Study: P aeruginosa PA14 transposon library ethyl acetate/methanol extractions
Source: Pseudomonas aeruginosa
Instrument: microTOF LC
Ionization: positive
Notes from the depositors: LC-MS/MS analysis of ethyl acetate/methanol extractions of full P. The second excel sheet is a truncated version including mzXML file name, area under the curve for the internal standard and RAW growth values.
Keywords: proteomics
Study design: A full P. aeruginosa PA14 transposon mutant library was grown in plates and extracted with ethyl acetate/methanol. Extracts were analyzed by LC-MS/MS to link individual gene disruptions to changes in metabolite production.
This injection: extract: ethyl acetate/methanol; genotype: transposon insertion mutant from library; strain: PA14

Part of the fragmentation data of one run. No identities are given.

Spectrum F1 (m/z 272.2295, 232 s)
270.1902/100
159.0732/70
184.0793/62
185.0834/49
172.0814/42
160.0793/21
175.0646/19
186.0932/17
173.0872/13
168.0857/12
198.0971/9
174.0887/8
183.0736/7
158.0643/6
188.0750/5
130.0771/5
144.0707/4
199.1002/4

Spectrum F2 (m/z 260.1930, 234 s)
175.0679/100
159.0729/26
188.0748/23
147.0711/20
186.0945/18
176.0723/15
172.0806/9
146.0641/9
162.0593/8
158.0625/6
130.0699/5
189.0820/5
258.1831/4

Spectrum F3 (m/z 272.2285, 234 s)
270.1898/100
159.0722/74
172.0823/64
184.0794/41
185.0864/22
160.0750/14
173.0873/14
168.0865/11
186.0893/10
175.0647/7
158.0643/5
199.0927/4
171.0634/3
198.0986/3

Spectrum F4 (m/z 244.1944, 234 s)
159.0705/100
172.0797/37
160.0750/17
173.0933/16
186.0681/14
185.0888/11
146.0665/10
120.0481/9
239.9464/8
187.0974/7
158.0666/6
161.0537/6
203.0658/6
202.0860/6

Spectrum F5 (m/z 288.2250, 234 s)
159.0731/100
175.0670/96
286.1845/94
162.0591/54
186.0924/54
198.0967/48
147.0729/36
188.0776/34
172.0790/30
226.1290/26
183.0735/25
184.0826/25
160.0767/20
173.0923/18
214.0905/16
174.0605/15
144.0475/15
130.0679/14

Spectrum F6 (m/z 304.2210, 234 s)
286.1852/100
159.0738/25
162.0597/18
198.0977/17
175.0715/15
287.1889/13
176.0736/13
240.1439/12
172.0863/9
184.0885/9
212.1113/8
146.0632/7
199.1068/7
130.0743/6
103.0554/6
254.1718/5
163.0579/5
118.0660/5

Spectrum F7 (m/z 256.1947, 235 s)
175.0664/100
186.0582/67
159.0752/49
184.0793/42
188.0776/27
158.0652/25
172.0781/23
162.0608/19
133.0581/14
120.0481/14
173.0887/13
201.0905/12
117.9344/12
146.0652/11
194.0841/11
142.0653/11
147.0696/10
214.1398/10

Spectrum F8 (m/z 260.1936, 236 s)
159.0727/100
175.0685/92
186.0957/42
172.0808/24
162.0605/24
147.0732/20
158.0661/19
188.0777/17
146.0644/14
176.0730/14
160.0754/13
187.1000/8
173.0867/7
144.0498/6
189.0807/6
200.1099/5
242.1578/5
258.1589/4

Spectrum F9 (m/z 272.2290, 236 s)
159.0722/100
270.1913/94
172.0829/86
184.0815/61
185.0884/45
160.0741/23
186.0939/17
173.0845/11
168.0855/10
175.0710/8
130.0739/7
188.0733/6
144.0934/4
183.0758/4
158.0624/3
182.1006/3
147.0729/3
176.0786/3

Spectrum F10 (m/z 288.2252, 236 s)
175.0695/100
286.1887/95
159.0733/95
186.0682/45
147.0687/39
188.0771/36
198.0965/36
185.0827/31
176.0781/27
173.0909/20
184.0778/20
144.0579/20
162.0586/20
172.0815/18
226.1306/17
160.0772/14
183.0709/14
200.0776/14

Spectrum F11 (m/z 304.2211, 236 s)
286.1828/100
287.1869/36
175.0693/30
176.0721/15
186.0639/14
159.0699/13
214.0840/10
188.0753/8
145.0668/7
302.1871/7
290.0930/6
146.0695/6
187.0643/6
215.0924/6
144.0934/5
183.0808/5
132.0674/5
147.0697/5

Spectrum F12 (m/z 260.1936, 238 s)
175.0680/100
159.0727/59
186.0936/29
162.0590/25
188.0762/23
147.0725/21
172.0802/18
176.0722/15
146.0651/13
158.0645/12
160.0745/10
258.1821/8
189.0817/7
200.1125/6
173.0850/4
144.0522/4
174.0610/4
214.1266/3

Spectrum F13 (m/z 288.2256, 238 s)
286.1866/100
159.0719/52
175.0683/51
188.0744/46
172.0764/26
198.0994/25
184.0802/22
173.0861/15
183.0647/15
146.0625/15
158.0628/15
186.0698/14
132.0451/14
189.0870/14
176.0678/14
160.0746/13
202.0867/13
162.0582/12

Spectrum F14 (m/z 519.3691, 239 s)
260.1674/100
261.1718/14
409.1664/11
162.0579/7
280.2328/6
270.9949/6
262.1631/5
433.2044/5
259.1880/5
258.1908/4
159.0695/4
295.0091/3

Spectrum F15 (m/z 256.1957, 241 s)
186.0604/100
159.0704/30
172.0799/26
175.0688/19
184.0782/16
202.0921/14
201.0872/11
188.0778/10
116.0383/7
147.0693/7
185.0956/7
187.0708/7
199.0973/7
158.0742/6
162.0579/6
148.0836/6
197.0878/6
198.1002/5

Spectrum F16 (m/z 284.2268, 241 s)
198.0960/100
159.0711/74
175.0618/72
184.0745/71
188.0726/68
199.1045/48
174.0635/37
200.0816/36
172.0834/35
186.0627/34
183.0858/32
185.0876/30
202.0945/30
130.0676/28
170.0991/28
216.1085/28
201.0809/28
168.0850/24

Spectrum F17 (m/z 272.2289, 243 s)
159.0737/100
270.1910/97
184.0815/67
172.0806/46
185.0866/38
160.0776/30
173.0882/21
168.0845/14
186.0927/14
175.0718/9
198.0950/7
169.0867/6
147.0695/5
199.1033/5
130.0714/5
146.0614/4
162.0594/4
183.0722/4

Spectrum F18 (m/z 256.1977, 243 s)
186.0582/100
175.0661/66
188.0787/36
159.0736/23
184.0802/23
146.0682/21
174.0602/21
172.0748/17
200.0828/14
189.0751/13
158.0585/12
168.0882/10
202.1169/10
195.0888/10
120.0480/9
177.0440/9
162.0582/8
198.0881/8

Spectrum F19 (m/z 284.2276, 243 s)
184.0791/100
183.0737/90
188.0770/89
146.0657/84
175.0639/80
186.0571/73
198.0924/66
159.0751/64
172.0799/64
176.0721/62
202.0872/58
174.0602/51
162.0612/32
160.0867/30
240.1495/30
156.0853/23
268.1697/23
187.0625/21

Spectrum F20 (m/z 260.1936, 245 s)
175.0685/100
188.0759/24
147.0725/21
146.0648/18
176.0725/13
189.0797/6
186.0620/4
130.0688/4

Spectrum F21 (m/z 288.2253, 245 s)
286.1852/100
175.0677/81
159.0746/61
186.0675/50
184.0810/36
160.0772/33
146.0648/33
198.0984/30
172.0840/30
188.0776/29
158.0647/29
176.0745/19
162.0545/17
185.0915/15
173.0800/14
197.0849/10
128.0691/10
199.1026/10

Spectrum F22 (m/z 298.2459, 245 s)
172.0793/100
159.0746/85
296.2038/23
264.1035/22
184.0805/20
173.0908/18
105.0382/14
146.1047/14
256.2079/13
232.9285/13
137.0056/13
160.0761/13
197.0879/13
211.1045/13
145.0838/12
186.0907/11
177.0437/11
158.0663/9

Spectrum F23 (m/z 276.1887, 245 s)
274.1895/100
175.0668/72
273.2075/19
188.0739/12
160.0694/11
202.0928/11
176.0710/10
147.0732/8
189.0875/7
161.0804/7
159.0663/6
163.0657/6
174.0832/5
199.1064/5
131.0728/5
191.0881/4
242.1567/4
146.0631/4

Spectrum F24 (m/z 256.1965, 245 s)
175.0673/100
186.0587/47
184.0799/18
188.0723/18
159.0730/12
147.0712/10
202.0927/9
172.0801/9
176.0800/8
201.0867/8
185.0849/8
160.0803/7
187.0674/6
130.0712/5
173.0884/5
146.0640/5
174.0571/5
212.0923/5

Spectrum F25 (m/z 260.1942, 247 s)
175.0681/100
188.0749/27
147.0721/21
146.0649/17
176.0718/17
189.0804/5

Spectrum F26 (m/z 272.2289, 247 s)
270.1912/100
159.0724/89
184.0805/53
185.0863/43
172.0820/36
186.0941/16
160.0747/14
173.0885/9
198.0963/8
175.0681/8
188.0751/5
174.0934/4
183.0712/3
168.0872/3

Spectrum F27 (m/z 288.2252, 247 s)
286.1851/100
175.0668/78
186.0621/71
159.0724/65
184.0790/47
198.0953/39
172.0805/28
188.0781/26
176.0721/25
158.0651/23
162.0644/16
147.0723/16
146.0700/14
187.0941/13
214.1251/13
199.1001/13
189.0818/11
226.1281/11

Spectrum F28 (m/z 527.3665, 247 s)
270.1920/100
271.1961/40
260.1706/24
272.2011/17
381.2649/17
211.1376/17
248.9552/11
516.6954/11
382.2709/10
261.8093/9
286.1868/9
525.2646/8
159.0940/7
229.1599/7
185.0801/7
243.0368/7
375.2030/7
357.1882/6

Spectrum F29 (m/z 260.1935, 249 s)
175.0681/100
188.0757/22
147.0723/21
176.0716/18
146.0652/15
258.1899/9
189.0803/5
159.0729/5
186.0602/5

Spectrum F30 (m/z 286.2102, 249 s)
159.0726/100
184.0804/93
175.0689/88
198.0991/71
188.0748/66
172.0816/57
186.0656/47
199.1001/39
162.0584/35
185.0869/34
284.2101/21
146.0645/21
214.0856/20
158.0654/20
183.0746/20
187.0912/20
240.1404/19
147.0713/18

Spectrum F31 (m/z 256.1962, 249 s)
186.0619/100
159.0727/82
175.0680/67
184.0816/63
185.0881/58
172.0826/56
147.0698/14
160.0819/14
161.0781/12
202.0862/12
173.0856/11
201.0764/11
188.0740/10
168.0894/8
187.0692/8
146.0634/7
169.0871/7
174.0546/7

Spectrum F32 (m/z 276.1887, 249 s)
274.1887/100
175.0670/62
159.0748/15
188.0757/13
176.0744/10
160.0753/7
202.0908/7
146.0683/6
162.0604/5
273.2109/5
189.0857/5
191.0417/5
147.0718/4
174.0579/4

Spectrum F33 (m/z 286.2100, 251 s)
159.0723/100
184.0798/97
175.0676/96
186.0681/72
198.0973/61
158.0664/42
172.0803/39
162.0603/35
284.2101/33
188.0719/32
183.0749/31
160.0782/28
146.0679/24
200.0774/23
212.1115/20
185.0880/19
199.1009/18
189.0846/16

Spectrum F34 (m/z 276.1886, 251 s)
175.0672/100
274.1909/69
188.0748/25
176.0700/16
202.0905/16
273.2078/11
147.0744/9
159.0748/8
146.0633/7
189.0779/7
160.0764/6
191.0592/4
178.0498/4
158.0608/4
130.0701/3
258.1406/3

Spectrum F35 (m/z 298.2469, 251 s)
159.0735/100
172.0810/57
173.0856/48
160.0730/28
296.2118/28
198.0975/26
212.1115/20
126.0935/18
196.0875/13
197.0884/13
228.1482/13
240.1343/13
161.1105/12
175.0715/10
190.0386/10
245.1084/10
158.0908/9
157.0826/9

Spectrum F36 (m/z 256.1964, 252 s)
186.0616/100
175.0681/29
201.0829/23
159.0781/14
200.0775/13
146.0694/8
188.0809/7
216.1127/7
174.0645/6
187.0627/6
77.0436/6
147.0698/5
128.0623/5
158.0667/5
160.0819/4
172.0872/3
202.0916/3
162.0666/3

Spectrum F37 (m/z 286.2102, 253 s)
175.0673/100
159.0734/94
198.0974/48
186.0660/42
184.0807/42
172.0810/40
162.0590/37
183.0720/25
158.0638/24
147.0720/23
199.1044/20
188.0757/19
146.0630/19
196.0800/15
160.0820/15
185.0877/15
284.2036/13
200.1021/13

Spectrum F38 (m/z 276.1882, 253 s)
274.1875/100
175.0667/66
273.2094/23
202.0880/13
159.0673/11
176.0678/10
188.0779/9
186.0941/8
162.0576/8
147.0709/8
160.0787/7
189.0806/7
172.0827/5
146.0670/5
216.1047/4

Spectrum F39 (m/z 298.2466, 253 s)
159.0714/100
172.0825/86
296.2085/34
173.0845/20
186.0921/19
185.0869/16
130.0753/13
160.0845/12
183.0652/11
184.0796/10
176.0701/7
158.0675/7
182.1006/7
210.0980/7
156.0855/6
200.1065/6
199.1158/6
225.1253/6

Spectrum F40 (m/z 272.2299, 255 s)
270.1914/100
159.0731/93
184.0811/73
172.0807/58
185.0864/43
160.0767/18
186.0925/16
173.0854/13
168.0856/11
198.0967/7
158.0665/6
175.0694/5
130.0693/5
169.0865/4
187.0948/3

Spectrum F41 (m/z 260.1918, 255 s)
175.0664/100
186.0594/77
258.1536/41
147.0712/19
188.0725/17
187.0651/17
176.0721/15
146.0643/12
200.0762/10
174.0596/8
202.0888/6
201.0838/5
145.0589/4
189.0801/4
159.0756/4
214.0880/3
177.0807/3
104.0542/3

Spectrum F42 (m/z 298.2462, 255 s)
159.0718/100
172.0810/46
173.0846/20
198.0940/18
160.0762/12
199.0976/12
296.2043/11
176.0783/10
186.0966/9
224.1124/8
210.0921/7
212.1203/6
162.0455/6
184.0797/6
72.0907/5
103.0618/5
107.0929/5
145.0589/5

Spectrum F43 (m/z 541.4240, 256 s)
270.1901/100
272.2065/75
271.1926/19
273.2092/5
264.8086/3
274.2685/3

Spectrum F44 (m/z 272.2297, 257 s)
159.0730/100
270.1912/94
184.0803/82
172.0805/59
185.0866/50
160.0763/22
186.0921/20
173.0848/15
168.0856/10
198.0956/6
175.0668/6
158.0649/6
130.0686/5
199.1030/4
187.1006/3

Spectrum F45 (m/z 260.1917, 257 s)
175.0667/100
186.0587/40
147.0703/22
187.0632/21
258.1571/20
188.0785/17
176.0711/12
146.0599/7
174.0567/7
200.0773/7
189.0774/5
202.0945/5
231.2580/4
145.0587/3
161.0452/3

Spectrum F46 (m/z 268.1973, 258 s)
184.0797/100
185.0882/55
159.0713/30
172.0804/23
168.0841/13
186.0927/12
198.0959/9
183.0707/4
199.1016/3

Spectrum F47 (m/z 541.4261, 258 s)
270.1884/100
272.2059/90
271.1957/22
273.2061/16
274.2141/5
159.0695/4
433.4698/4
305.7132/3

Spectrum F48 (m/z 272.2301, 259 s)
159.0733/100
270.1905/95
184.0805/84
172.0807/65
185.0863/37
160.0763/21
186.0938/16
173.0856/13
168.0847/12
198.0956/7
175.0691/6
158.0626/5
146.0604/3
187.0993/3
130.0700/3
169.0869/3

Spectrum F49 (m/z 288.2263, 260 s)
286.1845/100
159.0711/98
175.0682/70
172.0806/46
188.0746/35
198.0954/33
184.0818/31
186.0864/26
158.0656/26
162.0601/26
176.0728/23
200.1089/18
160.0785/18
173.0848/15
130.0685/14
199.1022/14
270.1889/12
185.0831/12

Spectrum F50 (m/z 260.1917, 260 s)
175.0679/100
188.0753/63
186.0577/47
258.1552/27
176.0686/21
146.0665/16
147.0723/14
187.0616/13
174.0655/7
159.0615/7
162.0605/6
189.0828/6
201.1018/6
242.1627/6
148.0759/6
118.9956/5
174.9815/5
230.1641/4

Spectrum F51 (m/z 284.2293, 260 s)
198.0965/100
186.0600/80
184.0792/76
159.0709/66
175.0665/55
188.0733/44
183.0703/35
162.0569/31
172.0819/29
185.0825/24
158.0650/18
212.1159/16
146.0636/16
210.0939/15
170.0645/15
268.1716/14
160.0803/11
174.0668/9

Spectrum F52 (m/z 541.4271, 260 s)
270.1898/100
272.2058/58
271.1940/13
273.2092/13
521.2103/3

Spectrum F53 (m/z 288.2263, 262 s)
286.1873/100
159.0735/73
175.0683/64
198.0967/45
184.0807/37
172.0805/34
162.0612/25
188.0767/21
158.0641/20
183.0731/19
160.0788/16
176.0736/14
174.0632/14
199.0991/12
270.1893/10
146.0638/10
185.0835/9
212.1139/8

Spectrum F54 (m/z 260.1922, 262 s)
175.0678/100
188.0805/18
258.1498/15
186.0595/11
176.0752/10
146.0622/7
202.0915/7
133.0581/6
147.0704/6
158.0666/4
189.0706/4
250.0930/4
172.0755/4
200.1113/4
170.0996/3
209.8430/3
148.0685/3
174.0629/3

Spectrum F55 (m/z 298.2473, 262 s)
159.0736/100
172.0806/56
296.2047/35
173.0869/25
160.0776/13
210.0941/11
184.0778/10
162.0583/9
158.0586/9
200.1155/8
198.0945/6
145.0551/6
216.1032/6
146.0588/5
174.0545/5
97.1006/5
186.0923/5
199.1608/5

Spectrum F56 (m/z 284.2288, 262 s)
198.0965/100
184.0803/89
159.0717/66
172.0806/38
175.0689/34
186.0668/32
185.0907/28
183.0751/27
162.0565/22
212.1106/21
226.1297/18
240.1445/16
174.0596/15
176.0735/14
146.0632/14
158.0641/13
160.0760/13
188.0745/11

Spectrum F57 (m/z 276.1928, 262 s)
274.1889/100
175.0688/33
188.0744/18
273.2102/12
146.0617/7
160.0760/4
176.0716/3

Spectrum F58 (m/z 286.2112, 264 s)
159.0728/100
184.0806/87
198.0964/77
175.0668/76
172.0800/45
162.0597/39
188.0753/37
183.0743/31
185.0878/27
158.0663/26
284.2054/25
199.0977/24
176.0729/18
146.0645/17
174.0627/16
156.0842/16
212.1113/16
160.0780/14

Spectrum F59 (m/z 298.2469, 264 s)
159.0721/100
172.0803/75
296.2042/36
173.0855/22
158.0665/14
200.1141/11
183.0677/10
160.0754/9
186.0969/9
198.0965/9
185.0800/7
295.2724/7
196.0782/6
129.0594/5
226.1304/5
184.0829/5
212.0997/5
224.1124/4

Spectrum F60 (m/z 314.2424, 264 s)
159.0751/100
162.0562/100
175.0664/92
172.0830/85
227.1029/72
202.0405/63
296.2065/49
185.0821/44
83.0876/42
186.1047/42
188.0790/41
221.1167/40
158.0699/38
184.0760/38
176.0868/37
160.0792/36
133.0506/35
189.0865/33

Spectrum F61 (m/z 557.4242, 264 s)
272.2060/100
286.1873/86
270.1911/79
288.2035/40
271.1911/23
273.2067/15
284.2155/8
289.2091/7
198.1006/6
261.1804/6
159.0698/5
287.1804/5
199.1066/4
357.0435/4
409.2927/4
174.0627/3
256.0551/3
539.2639/3

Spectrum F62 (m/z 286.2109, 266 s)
159.0729/100
175.0676/72
284.2042/68
198.0971/47
172.0795/38
184.0804/26
160.0780/23
162.0587/20
147.0708/19
188.0749/18
176.0716/16
146.0638/13
158.0653/12
186.0740/11
199.1016/10
185.0861/9
183.0708/9
200.1043/9

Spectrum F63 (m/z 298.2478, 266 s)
172.0803/100
159.0728/95
296.2012/34
160.0740/26
173.0865/19
198.0974/17
186.0947/14
185.0877/13
158.0650/13
184.0791/11
210.0957/11
162.0578/9
183.0733/9
196.0755/9
199.1063/9
211.1093/6
200.1177/6
212.1081/5

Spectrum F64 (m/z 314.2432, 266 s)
159.0703/100
198.0928/74
188.0793/65
183.0729/59
312.2290/52
175.0694/44
184.0773/43
174.0624/40
185.0829/37
130.0676/36
186.0956/31
176.0696/30
173.0882/29
196.0778/28
201.1261/28
102.0933/25
226.1239/24
214.1206/22

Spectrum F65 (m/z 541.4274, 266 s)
270.1906/100
272.2050/68
271.1941/21
273.2090/12

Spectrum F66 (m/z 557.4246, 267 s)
270.1901/100
272.2048/87
284.2068/20
288.2081/20
273.2048/18
271.1890/12
286.1957/11
297.8734/8
285.2103/8
289.2025/7
185.0970/7
172.0918/6
274.1730/6
336.0309/5
270.1126/5
239.1664/5
211.0722/5
200.1149/4

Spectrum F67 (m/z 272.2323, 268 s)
159.0734/100
172.0812/72
270.1908/43
184.0805/29
160.0774/20
185.0864/16
173.0864/14
186.0939/11
168.0863/4
158.0638/3

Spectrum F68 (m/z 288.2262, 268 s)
175.0676/100
159.0730/76
286.1885/50
188.0745/43
162.0599/29
147.0699/19
172.0815/19
176.0730/19
189.0825/12
173.0907/11
158.0663/9
160.0753/9
186.0727/8
200.0779/8
146.0638/8
202.0881/6
144.0546/6
214.1268/6

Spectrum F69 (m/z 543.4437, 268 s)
272.2062/100
270.1893/17
273.2087/15
271.1960/5

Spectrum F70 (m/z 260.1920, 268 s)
175.0673/100
188.0744/53
186.0569/32
147.0694/23
183.9888/18
176.0711/16
158.0583/14
146.0703/12
160.0842/9
168.0851/9
258.1562/8
104.0606/7
133.0652/7
192.0733/7
203.0927/6
174.9850/6

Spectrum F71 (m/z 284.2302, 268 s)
186.0595/100
175.0672/55
188.0748/41
159.0701/34
172.0784/28
147.0694/26
185.0810/24
184.0799/20
146.0619/18
212.1046/14
174.0567/12
183.0735/12
202.0899/12
200.0821/10
198.0962/9
158.0672/8
137.9772/7
187.0622/7

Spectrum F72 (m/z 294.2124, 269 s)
184.0780/100
159.0704/78
210.0988/60
158.0694/43
172.0800/43
196.0780/38
197.0857/32
211.1036/26
95.0886/23
208.0735/23
227.1129/23
203.0563/22
160.0854/20
183.0700/19
186.1045/19
226.1206/18
140.9353/16
190.9882/15

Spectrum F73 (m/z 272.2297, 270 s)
159.0731/100
172.0806/67
270.1894/50
184.0818/46
185.0861/32
160.0764/23
186.0903/15
173.0850/13
175.0668/10
188.0736/4
158.0640/4
168.0834/3
198.0939/3

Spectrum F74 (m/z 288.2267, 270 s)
159.0726/100
175.0683/70
286.1891/36
162.0597/27
172.0811/25
188.0753/23
158.0656/18
160.0751/17
186.0832/14
176.0714/13
146.0645/11
147.0723/10
173.0900/7
189.0812/6
144.0513/5
187.0892/4
130.0700/4
202.0932/4
